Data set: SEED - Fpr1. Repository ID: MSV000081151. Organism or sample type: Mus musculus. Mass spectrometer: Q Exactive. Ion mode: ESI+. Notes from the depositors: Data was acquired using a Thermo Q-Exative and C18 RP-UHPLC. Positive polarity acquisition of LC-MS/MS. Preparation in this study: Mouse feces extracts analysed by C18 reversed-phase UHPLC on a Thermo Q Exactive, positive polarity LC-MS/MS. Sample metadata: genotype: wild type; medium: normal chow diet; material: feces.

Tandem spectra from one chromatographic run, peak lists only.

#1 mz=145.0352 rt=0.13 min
peaks = {56.9652: 3, 62.9294: 3, 84.9598: 100, 85.9631: 3, 97.0076: 4, 102.9702: 20, 103.9557: 2, 120.9808: 9, 121.9661: 15, 122.0192: 60}

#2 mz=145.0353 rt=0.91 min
peaks = {56.9652: 4, 72.0811: 3, 84.9598: 100, 85.9632: 2, 86.0966: 3, 97.0077: 6, 102.9703: 22, 120.9808: 8, 121.9661: 10, 122.0192: 77}

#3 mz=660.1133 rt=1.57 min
peaks = {162.0556: 3, 238.0388: 6, 246.0072: 4, 256.0496: 3, 264.0175: 84, 265.0196: 2, 282.0282: 96, 283.0316: 3, 453.0605: 100, 454.0614: 10, 471.0697: 2}

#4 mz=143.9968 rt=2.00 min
peaks = {56.9652: 5, 70.0128: 4, 79.0181: 23, 84.9598: 100, 88.0232: 11, 97.0077: 4, 102.9703: 21, 120.0236: 7, 120.9808: 8, 121.9663: 5, 122.0192: 25}

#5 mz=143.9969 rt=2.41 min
peaks = {56.9653: 8, 70.0129: 11, 79.0180: 67, 84.9598: 100, 88.0232: 37, 97.0077: 4, 102.9703: 21, 120.0236: 11, 120.9808: 8, 121.9662: 10, 122.0192: 35}

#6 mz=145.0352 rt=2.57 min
peaks = {56.9653: 3, 62.9294: 5, 81.0145: 6, 84.9598: 64, 90.0197: 3, 97.0076: 6, 102.9702: 12, 104.0083: 2, 120.9809: 5, 121.9662: 31, 122.0192: 100}

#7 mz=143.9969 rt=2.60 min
peaks = {56.9652: 11, 70.0129: 16, 79.0180: 100, 84.9598: 58, 88.0232: 50, 97.0077: 3, 102.9702: 12, 120.0236: 7, 120.9808: 5, 121.9661: 7, 122.0192: 20}

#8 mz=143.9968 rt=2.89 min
peaks = {56.9653: 9, 62.9294: 2, 70.0129: 16, 79.0181: 100, 84.9598: 65, 88.0232: 49, 97.0077: 4, 102.9703: 14, 120.0236: 8, 120.9809: 6, 121.9662: 11, 122.0193: 28}

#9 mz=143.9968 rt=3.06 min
peaks = {56.9652: 11, 70.0128: 18, 79.0180: 100, 84.9598: 47, 88.0232: 51, 97.0076: 3, 102.9702: 10, 120.0235: 6, 120.9808: 4, 121.9661: 10, 122.0192: 22}

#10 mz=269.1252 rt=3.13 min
peaks = {67.0546: 3, 69.0703: 2, 81.0699: 3, 84.0447: 3, 84.0807: 10, 93.0695: 2, 95.0853: 4, 105.0701: 2, 107.0854: 2, 110.0598: 3, 133.1012: 3, 138.0910: 10, 206.1541: 3, 208.1321: 3, 224.1647: 2, 234.1487: 3, 241.1957: 2, 250.1406: 2, 251.1745: 3, 252.1592: 100, 269.1264: 16}

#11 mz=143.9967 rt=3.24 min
peaks = {56.9652: 9, 70.0128: 17, 79.0180: 100, 84.9598: 29, 88.0232: 46, 97.0076: 2, 102.9702: 6, 120.0236: 4, 120.9808: 2, 121.9661: 9, 122.0192: 16}

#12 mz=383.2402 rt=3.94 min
peaks = {58.9066: 3, 59.0041: 3, 59.0496: 6, 70.0655: 3, 81.0699: 4, 84.0811: 5, 86.0963: 3, 95.0857: 3, 109.1011: 3, 117.0910: 3, 147.1166: 3, 194.2393: 3, 231.8205: 3, 254.7880: 3, 383.2390: 100}

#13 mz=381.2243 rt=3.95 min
peaks = {62.9237: 2, 69.0699: 2, 70.0650: 2, 81.0703: 2, 107.0854: 2, 115.0752: 2, 145.0282: 2, 177.0540: 2, 381.2231: 100}

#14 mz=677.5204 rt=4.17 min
peaks = {91.0894: 4, 100.0756: 100, 116.0697: 5, 118.8874: 4, 140.0684: 26, 171.1492: 33, 357.6541: 5, 573.5273: 5, 617.9271: 5, 659.5147: 6, 677.5223: 70}

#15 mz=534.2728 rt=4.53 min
peaks = {140.0679: 4, 393.2082: 3, 411.2204: 12, 429.2314: 18, 430.2365: 3, 447.2417: 71, 448.2446: 10, 465.2522: 100, 466.2561: 13, 488.2674: 4}

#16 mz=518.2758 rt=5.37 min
peaks = {81.0704: 2, 119.9660: 2, 151.0109: 2, 182.1096: 2, 209.1313: 2, 395.2256: 13, 413.2357: 69, 414.2425: 8, 431.2463: 100, 432.2494: 11, 449.2572: 74, 450.2629: 4, 467.2687: 48, 468.2680: 3, 477.2502: 12, 495.2623: 29, 496.2641: 7}

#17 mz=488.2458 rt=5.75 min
peaks = {109.1014: 2, 119.0851: 2, 121.1010: 7, 133.1014: 3, 187.1485: 3, 191.1787: 10, 217.1953: 3, 233.1548: 2, 389.1569: 2, 407.1682: 5, 409.1819: 15, 411.1982: 100, 412.2013: 13, 426.1804: 2, 427.1921: 12, 429.2081: 85, 430.2115: 12, 446.2082: 6, 447.2161: 15, 452.2270: 7, 465.2249: 2}

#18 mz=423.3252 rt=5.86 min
peaks = {81.0699: 40, 95.0854: 97, 105.0700: 43, 107.0854: 71, 109.1010: 75, 119.0856: 75, 121.1009: 91, 133.1010: 53, 145.1007: 100, 147.1167: 59, 149.1327: 50, 159.1165: 65, 161.1324: 62, 173.1321: 82, 175.1483: 84, 177.1636: 91, 187.1480: 95, 189.1640: 64, 201.1634: 65, 203.1793: 45, 233.1539: 46, 423.3201: 64}

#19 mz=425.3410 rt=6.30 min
peaks = {81.0700: 41, 95.0856: 96, 107.0855: 58, 109.1010: 74, 119.0854: 42, 121.1012: 100, 133.1011: 61, 135.1167: 50, 147.1168: 64, 149.1325: 75, 159.1166: 34, 161.1324: 44, 163.1480: 33, 173.1323: 35, 175.1483: 52, 177.1637: 85, 187.1481: 37, 189.1633: 58, 203.1797: 62, 249.1847: 81, 407.3305: 33, 425.3375: 54}

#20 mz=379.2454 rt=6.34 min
peaks = {54.8961: 2, 95.9621: 2, 379.2456: 100}

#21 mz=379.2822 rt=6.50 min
peaks = {80.9478: 9, 95.0859: 6, 100.9318: 4, 115.0589: 4, 243.0903: 9, 305.9252: 4, 319.1930: 40, 337.2057: 69, 338.2076: 34, 355.2150: 38, 356.2210: 17, 379.2831: 100}

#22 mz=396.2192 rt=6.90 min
peaks = {69.0700: 4, 83.0857: 2, 112.9997: 23, 169.0259: 31, 333.1503: 4, 335.1660: 25, 336.1842: 7, 337.1820: 100, 338.1845: 12, 355.1928: 54, 356.1962: 4, 378.2079: 6}

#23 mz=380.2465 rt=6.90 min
peaks = {69.0704: 2, 80.9480: 13, 81.0699: 3, 89.0597: 21, 105.0700: 2, 111.0119: 3, 112.9996: 5, 133.0860: 9, 169.0261: 4, 195.1232: 13, 244.1321: 5, 321.2093: 56, 331.2632: 4, 339.1802: 4, 339.2205: 100, 339.2607: 4, 340.2259: 15, 357.2312: 62, 358.1319: 2, 358.2351: 3, 375.2438: 4, 380.2482: 13}

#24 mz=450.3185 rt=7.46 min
peaks = {52.9401: 5, 80.9477: 10, 90.9767: 28, 169.0257: 9, 212.0164: 9, 219.8332: 8, 360.3238: 47, 450.3186: 100}

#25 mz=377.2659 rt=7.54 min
peaks = {57.0703: 8, 80.9478: 12, 90.9765: 26, 245.0417: 6, 377.2673: 100}

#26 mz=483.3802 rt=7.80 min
peaks = {64.9779: 5, 80.9482: 8, 89.0595: 7, 90.9767: 12, 118.8679: 5, 210.9107: 6, 250.9352: 5, 453.3722: 11, 483.3818: 100}

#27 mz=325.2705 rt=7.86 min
peaks = {54.0697: 3, 80.9479: 21, 81.0705: 4, 95.0845: 5, 233.8999: 7, 261.8936: 8, 284.2938: 7, 325.2706: 100}

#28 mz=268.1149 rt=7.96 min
peaks = {67.9692: 3, 87.0441: 44, 90.9767: 69, 98.9839: 4, 101.0597: 55, 158.9642: 8, 172.0964: 48, 172.9773: 5, 186.1124: 100, 191.2035: 4, 199.0562: 4, 244.9615: 4, 263.8472: 4, 268.1152: 25}

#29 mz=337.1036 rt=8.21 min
peaks = {80.9479: 10, 90.9764: 10, 184.8890: 100, 200.8628: 7, 337.1037: 66}

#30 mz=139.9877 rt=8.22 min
peaks = {56.9651: 5, 57.9352: 10, 72.9373: 3, 74.0966: 88, 85.0760: 4, 98.0710: 3, 98.0964: 4, 98.9613: 6, 98.9840: 4, 112.0868: 6, 113.9637: 5, 114.0889: 9, 116.9719: 100, 121.0394: 3, 139.9879: 10}

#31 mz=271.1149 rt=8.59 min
peaks = {57.0702: 7, 73.8742: 6, 135.0036: 6, 184.8887: 62, 227.8472: 6, 230.1393: 8, 271.1151: 100}

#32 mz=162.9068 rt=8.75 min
peaks = {55.9676: 18, 61.0389: 19, 64.0442: 21, 90.9765: 46, 105.0334: 100, 116.0703: 42}

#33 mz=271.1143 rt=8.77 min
peaks = {124.0866: 5, 135.0028: 8, 148.0867: 6, 184.8888: 67, 225.1104: 8, 271.1149: 100}

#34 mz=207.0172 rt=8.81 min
peaks = {59.0608: 5, 80.9479: 42, 83.0604: 21, 84.9598: 18, 115.9640: 69, 124.0871: 25, 133.9747: 30, 143.9970: 6, 148.0868: 26, 149.0602: 4, 165.1135: 100, 166.0973: 22, 184.0018: 5, 190.0978: 3}

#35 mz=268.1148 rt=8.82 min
peaks = {57.0704: 4, 73.0286: 3, 86.0600: 2, 87.0441: 47, 90.9767: 100, 97.1010: 3, 98.9839: 9, 101.0597: 60, 136.0614: 4, 158.9642: 21, 172.0968: 62, 172.9778: 4, 186.1124: 95, 200.8629: 4, 208.0945: 5, 268.1144: 25}

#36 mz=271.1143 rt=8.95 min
peaks = {82.9111: 3, 90.9765: 3, 124.0867: 6, 135.0029: 8, 184.8888: 78, 185.8892: 7, 230.1398: 6, 259.8711: 4, 271.1149: 100}

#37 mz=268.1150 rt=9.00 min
peaks = {87.0441: 33, 90.9766: 100, 98.9841: 8, 101.0597: 38, 158.9641: 25, 172.0966: 41, 186.1123: 54, 200.8633: 3, 268.1154: 11}

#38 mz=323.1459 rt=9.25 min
peaks = {62.0181: 3, 86.0130: 3, 87.0443: 3, 139.9992: 3, 141.0613: 3, 186.8876: 14, 251.1248: 6, 323.1469: 100}

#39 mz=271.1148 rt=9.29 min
peaks = {129.8813: 3, 135.0029: 23, 148.0862: 4, 162.9974: 4, 184.8891: 33, 185.8891: 5, 230.1394: 5, 237.8857: 3, 271.1150: 100}

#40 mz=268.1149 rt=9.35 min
peaks = {87.0441: 20, 90.9766: 100, 98.9842: 5, 101.0597: 28, 132.9874: 2, 158.9641: 22, 172.0967: 33, 186.1124: 47, 268.1154: 9}

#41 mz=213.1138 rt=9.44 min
peaks = {88.0758: 5, 89.0595: 3, 129.0474: 4, 145.0423: 6, 195.1320: 4, 203.1341: 3, 213.1133: 100}

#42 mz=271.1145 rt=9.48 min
peaks = {135.0028: 31, 153.1526: 3, 162.9977: 18, 184.8892: 20, 203.0665: 4, 264.2263: 4, 271.1151: 100}
